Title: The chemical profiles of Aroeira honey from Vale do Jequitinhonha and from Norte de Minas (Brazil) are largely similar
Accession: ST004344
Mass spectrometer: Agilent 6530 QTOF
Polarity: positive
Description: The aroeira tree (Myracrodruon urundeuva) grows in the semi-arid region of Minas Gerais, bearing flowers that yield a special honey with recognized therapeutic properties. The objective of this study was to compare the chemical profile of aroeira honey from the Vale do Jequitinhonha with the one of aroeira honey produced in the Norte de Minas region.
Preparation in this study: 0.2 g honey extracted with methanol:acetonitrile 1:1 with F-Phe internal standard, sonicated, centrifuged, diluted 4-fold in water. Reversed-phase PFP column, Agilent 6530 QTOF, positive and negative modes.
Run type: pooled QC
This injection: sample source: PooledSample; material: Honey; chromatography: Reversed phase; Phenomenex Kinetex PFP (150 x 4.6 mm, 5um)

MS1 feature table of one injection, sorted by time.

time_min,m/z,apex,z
3.89,113.035,3.2e3,-
3.89,122.967,1.9e3,-
3.89,303.145,1.2e3,-
3.89,132.003,1.1e3,-
3.90,122.097,1.8e3,-
3.91,339.127,3.9e3,1
3.91,137.964,1.2e3,-
3.91,107.070,1.2e3,-
3.92,265.025,1.8e3,-
3.92,167.997,1.7e3,-
3.94,141.958,1.1e3,-
3.95,149.059,1.6e3,-
3.95,174.991,1.2e3,-
3.96,157.008,1.3e3,-
3.96,276.113,1.0e3,-
3.97,137.046,3.5e3,-
3.97,265.020,1.2e3,-
3.97,114.948,1.2e3,-
3.98,169.008,1.1e3,-
3.98,179.072,1.1e3,-
3.98,218.931,1.0e3,-
4.01,105.033,1.3e3,-
4.01,276.145,1.3e3,-
4.01,204.056,1.2e3,-
4.01,113.059,1.1e3,-
4.01,145.007,1.0e3,-
4.02,382.147,1.5e3,-
4.02,207.034,1.2e3,-
4.03,109.028,2.0e3,-
4.03,138.056,1.0e3,-
4.04,212.925,1.0e3,-
4.05,141.003,1.8e3,-
4.05,236.147,1.6e3,-
4.06,265.023,1.7e3,-
4.06,140.987,1.1e3,-
4.06,130.006,1.0e3,-
4.07,276.143,1.7e3,-
4.07,144.104,1.4e3,-
4.07,216.124,1.2e3,-
4.07,150.112,1.1e3,-
